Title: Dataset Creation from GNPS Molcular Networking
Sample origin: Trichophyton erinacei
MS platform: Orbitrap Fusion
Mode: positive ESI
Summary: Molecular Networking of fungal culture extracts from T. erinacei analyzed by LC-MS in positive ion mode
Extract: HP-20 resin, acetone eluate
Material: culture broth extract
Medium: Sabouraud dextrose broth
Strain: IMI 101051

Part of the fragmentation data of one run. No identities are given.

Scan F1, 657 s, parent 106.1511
{79.0171, 999} {91.0590, 154} {77.9700, 55}

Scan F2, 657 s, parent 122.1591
{94.0981, 999} {80.0421, 325} {93.1261, 200} {104.9660, 152} {79.0870, 70}

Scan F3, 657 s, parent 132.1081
{115.0721, 999} {117.0471, 736} {105.1090, 109} {114.0050, 109} {103.1270, 108} {104.0390, 105}

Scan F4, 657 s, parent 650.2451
{632.2401, 999} {633.1331, 169} {584.2400, 146} {614.2281, 124} {631.3361, 114} {575.1680, 73} {506.1501, 67} {621.3460, 64} {634.1091, 61} {596.1850, 57} {622.1501, 49} {605.2791, 41}

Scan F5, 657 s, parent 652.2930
{633.2601, 999} {634.2040, 527} {585.2881, 169} {426.1331, 168} {616.2241, 163} {606.4791, 136} {576.4241, 136} {615.1360, 111} {577.2870, 83} {537.3511, 81} {624.1641, 74} {603.0771, 73} {566.6791, 71} {427.0250, 69} {581.1241, 65} {608.1310, 65} {539.3041, 62} {520.1420, 57} {521.1091, 53} {598.2541, 50} {533.7451, 50} {579.8251, 49} {333.0221, 48} {463.1190, 46} {556.2740, 45} {607.3870, 44} {558.1130, 43} {532.1870, 43} {309.2241, 42} {510.2560, 42} {559.1661, 41} {605.1490, 41} {233.1511, 40} {638.3710, 40}

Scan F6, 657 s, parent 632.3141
{584.2361, 999} {614.2590, 536} {596.2321, 292} {615.4421, 214} {585.2711, 197} {580.5700, 76} {261.2731, 68} {623.0190, 62} {509.2220, 60} {589.2420, 58} {613.2620, 58} {586.1350, 56} {587.2220, 51} {520.1600, 50} {546.3260, 46}

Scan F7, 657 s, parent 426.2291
{398.3040, 999} {327.2010, 339} {399.2120, 104} {408.2071, 101} {313.1701, 77} {381.2581, 75}

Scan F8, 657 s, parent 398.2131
{381.2381, 999} {324.1920, 731} {327.1851, 303} {313.2451, 146} {211.1900, 135} {225.2511, 116} {174.1001, 101} {380.2521, 78} {353.2841, 59} {382.0431, 58} {298.9510, 42}

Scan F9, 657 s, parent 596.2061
{578.1931, 999} {579.2120, 884} {577.2051, 869} {567.2610, 360} {568.2770, 336} {569.2151, 327} {559.1511, 272} {586.9551, 264} {483.0840, 218} {551.1281, 209} {549.2820, 191} {560.2371, 184} {498.1560, 167} {561.1440, 162} {482.0891, 161} {523.3041, 138} {553.0861, 125} {367.2991, 121} {552.1641, 120} {431.3121, 116} {465.1511, 108} {494.2810, 107} {432.0610, 107} {522.1061, 107} {463.7921, 102} {466.1181, 100} {539.2191, 99} {550.3661, 99} {492.2151, 99} {456.2580, 97} {535.0700, 95} {491.0781, 94} {262.0560, 94} {525.0870, 93} {580.3701, 91} {301.0430, 88}

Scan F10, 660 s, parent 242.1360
{194.1610, 999} {196.1141, 396} {168.0791, 378} {182.1001, 374} {224.1121, 357} {91.1001, 336} {183.0371, 170} {180.1120, 131} {206.0951, 123} {169.0971, 108} {181.1821, 105} {195.1470, 89} {212.1390, 83} {210.1461, 64} {170.1211, 54} {184.1041, 53} {197.1341, 50} {224.9991, 49} {165.0121, 42}

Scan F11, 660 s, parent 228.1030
{182.0581, 999} {200.1660, 493} {131.0651, 179} {80.0161, 169} {183.1141, 105} {103.0250, 75} {180.0991, 51} {149.0440, 49}

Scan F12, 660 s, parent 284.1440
{239.1541, 999} {237.2091, 379} {171.0991, 249} {256.0230, 190} {257.0661, 158} {238.1151, 148} {266.0540, 136} {267.0981, 128} {265.0191, 127} {235.0321, 110} {240.1631, 106} {86.0651, 100} {195.0271, 76} {211.1301, 76} {255.1611, 71} {223.1670, 64} {241.0611, 61} {247.1471, 61} {187.9640, 52} {242.0971, 51} {212.1221, 51} {222.2611, 44}

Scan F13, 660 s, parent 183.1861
{155.1581, 999} {138.1141, 931} {127.1201, 155} {156.1561, 82} {139.0621, 62} {69.9950, 47}

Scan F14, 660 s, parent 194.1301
{166.0910, 999} {167.0201, 494} {165.0301, 302} {152.0521, 270} {138.0761, 198} {175.1271, 173} {150.1141, 151} {185.1381, 114} {69.9760, 103} {124.0341, 86} {148.1940, 75} {151.0590, 65} {149.0661, 44} {110.0910, 44} {81.0820, 44} {83.9321, 41}

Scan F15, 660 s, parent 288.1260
{270.0791, 999} {242.1601, 586} {228.0961, 503} {271.0751, 187} {258.1461, 116} {243.1751, 101} {229.0691, 82} {216.1601, 56}

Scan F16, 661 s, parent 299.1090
{270.0821, 999} {256.1360, 933} {228.1211, 463} {268.0760, 342} {271.0991, 280} {224.1131, 171} {196.0501, 151} {267.1031, 137} {280.1731, 104} {252.1020, 97} {198.1311, 74} {274.1171, 71} {254.0771, 56} {281.1561, 54} {253.0751, 43} {242.1230, 42}

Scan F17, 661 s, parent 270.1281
{224.1411, 999} {225.1531, 218} {252.1061, 147} {242.0901, 140} {91.0351, 123} {253.0791, 110} {228.1041, 91} {196.1101, 68} {226.0951, 56} {243.0771, 46} {121.1571, 42}

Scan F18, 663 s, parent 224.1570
{196.1431, 999} {91.0851, 485} {206.0961, 456} {194.1141, 259} {179.0731, 207} {180.0951, 192} {197.0211, 137} {80.0141, 133} {195.1131, 123} {207.0501, 114} {118.1440, 106} {129.0991, 84} {157.0861, 80} {181.1381, 59} {168.0651, 52} {146.1000, 52}

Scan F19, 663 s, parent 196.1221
{129.1021, 999} {191.0501, 451} {168.1441, 392} {118.0931, 351} {179.0361, 343} {181.0691, 342} {91.0491, 300} {181.9160, 207} {192.0291, 193} {151.8760, 107} {80.0950, 91} {180.0111, 87} {168.9570, 76} {167.0801, 76} {119.1100, 73} {103.0980, 62} {189.0280, 60} {115.9521, 57} {192.9190, 57} {194.0991, 56} {110.1040, 52} {177.9420, 49} {189.9250, 48}

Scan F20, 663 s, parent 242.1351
{196.1290, 999} {214.0701, 469} {224.0891, 356} {196.9920, 258} {182.1340, 177} {213.1690, 163} {225.1451, 146} {94.1230, 120} {198.1400, 113} {223.0171, 87} {102.8900, 81} {131.0171, 75} {200.0781, 63} {205.9771, 60} {186.0121, 57} {211.1400, 54} {183.7870, 46} {155.9511, 41}

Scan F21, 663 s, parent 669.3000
{651.2801, 999} {652.2170, 953} {633.2501, 466} {499.2570, 374} {426.1951, 373} {653.2421, 310} {634.2321, 244} {594.2720, 238} {427.1781, 177} {482.1810, 164} {595.2261, 160} {577.2000, 157} {612.3610, 134} {552.1300, 130} {578.1871, 115} {539.2030, 109} {635.1730, 96} {500.3390, 86} {312.1630, 84} {560.1351, 83} {398.8511, 77} {382.0040, 75} {613.2441, 74} {408.0670, 70} {559.1680, 70} {576.3231, 64} {369.0280, 57} {329.4101, 56} {596.0800, 56} {654.2970, 52} {333.1291, 49} {581.7100, 41}

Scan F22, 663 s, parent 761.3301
{381.1800, 999} {353.2551, 342} {382.3381, 144} {733.4091, 139} {551.2430, 104} {354.2791, 55} {648.3970, 52}

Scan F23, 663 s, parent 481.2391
{368.2401, 999} {369.1860, 267} {197.1251, 193} {211.2471, 179} {464.1641, 168} {239.1080, 162} {169.1711, 155} {188.1621, 149} {154.0481, 117} {310.2021, 105} {311.1630, 97} {282.1541, 90} {463.1611, 62} {240.0491, 54} {171.1231, 43}

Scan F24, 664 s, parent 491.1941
{472.1620, 999} {473.2201, 568} {463.1810, 434} {474.1660, 411} {462.1281, 211} {464.1240, 172} {447.1581, 165} {446.1331, 151} {346.1561, 147} {375.1760, 146} {445.1991, 145} {376.0601, 138} {455.1091, 116} {449.1720, 108} {392.1360, 104} {377.9871, 98} {390.3811, 84} {336.2780, 83} {315.1340, 79} {373.0911, 78} {444.1601, 76} {317.1870, 73} {430.3741, 72} {415.0370, 68} {436.0590, 66} {371.1970, 63} {410.0901, 62} {245.0801, 62} {320.1150, 62} {482.7780, 60} {460.1140, 56} {280.1861, 55} {306.1940, 54} {170.9841, 53} {359.0300, 52} {394.2211, 51}

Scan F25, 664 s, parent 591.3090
{547.3060, 999} {265.1151, 697} {503.2661, 696} {573.1930, 643} {572.2471, 606} {221.1201, 577} {309.1451, 564} {353.2381, 546} {177.0751, 523} {397.2310, 308} {441.1760, 293} {504.3690, 252} {485.2330, 233} {564.2460, 216} {555.2131, 210} {459.1801, 204} {574.2571, 200} {548.3221, 192} {415.2560, 174} {563.3240, 167} {327.1040, 165} {562.2680, 164} {371.0991, 148} {516.2061, 136} {223.1331, 130} {532.9720, 124} {581.6801, 122} {476.1790, 117} {561.2891, 107} {537.4670, 101} {525.2130, 95} {475.0670, 91} {175.0510, 88} {554.1180, 77} {426.2410, 76} {520.1500, 76}

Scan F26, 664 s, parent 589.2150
{553.2040, 999} {570.1551, 909} {571.1380, 839} {572.1871, 815} {580.3901, 547} {561.1721, 523} {554.2900, 438} {544.1780, 416} {562.1501, 392} {543.3260, 291} {545.2051, 289} {560.2850, 261} {473.0821, 248} {489.3501, 227} {526.8771, 225} {528.1201, 202} {523.2820, 197} {499.0380, 194} {459.1631, 190} {552.3201, 186} {546.1730, 180} {474.2401, 180} {444.1841, 170} {189.0431, 168} {541.2870, 164} {296.0301, 158} {350.1480, 155} {428.2480, 154} {542.3860, 151} {477.0560, 150} {575.7440, 145} {388.9861, 139} {518.1370, 136} {572.9861, 135} {525.0780, 134} {476.1251, 126}

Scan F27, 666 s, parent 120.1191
{93.0970, 999} {103.0971, 569} {94.1390, 123} {79.1420, 64}

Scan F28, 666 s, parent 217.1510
{172.0521, 999} {70.0001, 651} {120.1031, 413} {189.0861, 297} {172.9940, 131} {189.9821, 72}

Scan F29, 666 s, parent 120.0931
{93.0691, 999} {102.9840, 632} {113.9410, 54} {91.0040, 51}

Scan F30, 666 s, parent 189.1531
{144.0571, 999} {120.1111, 408} {161.0651, 132} {145.0561, 123} {172.0411, 90} {148.0811, 44}

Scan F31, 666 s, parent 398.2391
{381.1811, 999} {324.2570, 571} {327.1920, 321} {380.3430, 118} {313.1931, 79} {174.1261, 63} {211.1120, 63} {225.1390, 56} {197.1680, 52} {299.2811, 52}

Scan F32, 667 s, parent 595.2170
{577.2021, 999} {578.1711, 749} {576.3060, 739} {568.1921, 413} {559.1310, 392} {560.3441, 322} {548.1161, 236} {567.2300, 223} {549.1921, 203} {566.4100, 188} {539.1661, 177} {530.0320, 172} {506.1980, 171} {579.2841, 166} {495.3390, 149} {525.1990, 138} {477.0780, 135} {550.2710, 135} {538.2021, 129} {497.1431, 122} {437.0461, 119} {552.0930, 117} {482.5031, 114} {481.3460, 112} {532.8361, 110} {551.0870, 110} {583.4190, 108} {558.1241, 102} {540.0740, 99} {319.0840, 99} {480.2260, 95} {581.2740, 93} {322.0720, 91} {409.3110, 90} {285.8180, 90} {463.0061, 90}

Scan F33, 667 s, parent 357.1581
{311.1771, 999} {312.2001, 334} {198.1031, 244} {210.0821, 209} {164.1851, 94} {171.0531, 84} {244.1711, 77} {199.1261, 50}

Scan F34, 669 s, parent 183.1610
{155.1391, 999} {138.1501, 894} {127.0961, 137} {156.1371, 69} {139.0741, 51} {70.0771, 46}

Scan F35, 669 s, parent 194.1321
{166.2091, 999} {167.1181, 543} {152.0251, 265} {137.9881, 263} {165.1201, 246} {176.0571, 164} {151.0780, 130} {175.1130, 129} {98.0640, 108} {148.0860, 71} {149.1130, 67} {164.1361, 65} {184.9991, 64} {69.9880, 52} {150.1511, 52} {136.1451, 51}

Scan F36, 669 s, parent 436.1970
{408.2291, 999} {418.2211, 791} {339.1071, 258} {419.2081, 250} {409.2010, 198} {391.3081, 95} {407.1320, 91} {226.1000, 51} {311.2780, 46}

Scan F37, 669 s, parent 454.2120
{436.2121, 999} {437.1920, 171} {284.1801, 154} {379.1220, 116} {351.1790, 73} {426.1780, 57} {427.1941, 47}

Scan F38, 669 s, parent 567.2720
{549.2271, 999} {550.2370, 459} {539.3050, 216} {548.2001, 211} {523.2651, 169} {531.1740, 130} {532.3431, 128} {436.2271, 107} {540.1720, 90} {492.1670, 86} {520.2781, 85} {522.3060, 81} {521.2781, 77} {454.1681, 76} {498.1451, 73} {493.2250, 69} {496.2151, 64} {408.0701, 62} {350.2570, 62} {452.1250, 62} {464.2440, 61} {293.2761, 60} {435.1681, 56} {423.1660, 51} {519.0660, 49} {552.4700, 48} {437.1640, 47} {477.3130, 45} {551.1931, 45} {355.0950, 44} {409.1670, 44} {453.2460, 43} {497.0481, 42}

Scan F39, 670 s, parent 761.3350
{381.2081, 999} {353.2601, 643} {382.2440, 189} {733.4960, 118} {743.2670, 86} {551.3181, 81} {552.4011, 64} {648.3000, 54} {495.1190, 53} {354.4261, 49} {734.2090, 48} {744.3140, 47} {268.1190, 43} {704.1520, 41}

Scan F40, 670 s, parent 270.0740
{224.0621, 999} {242.1721, 288} {91.0301, 259} {225.0541, 235} {228.1271, 229} {241.1511, 180} {252.1190, 133} {251.0821, 92} {189.1681, 80} {196.1761, 71} {226.0501, 67} {206.0861, 50} {229.0421, 41}
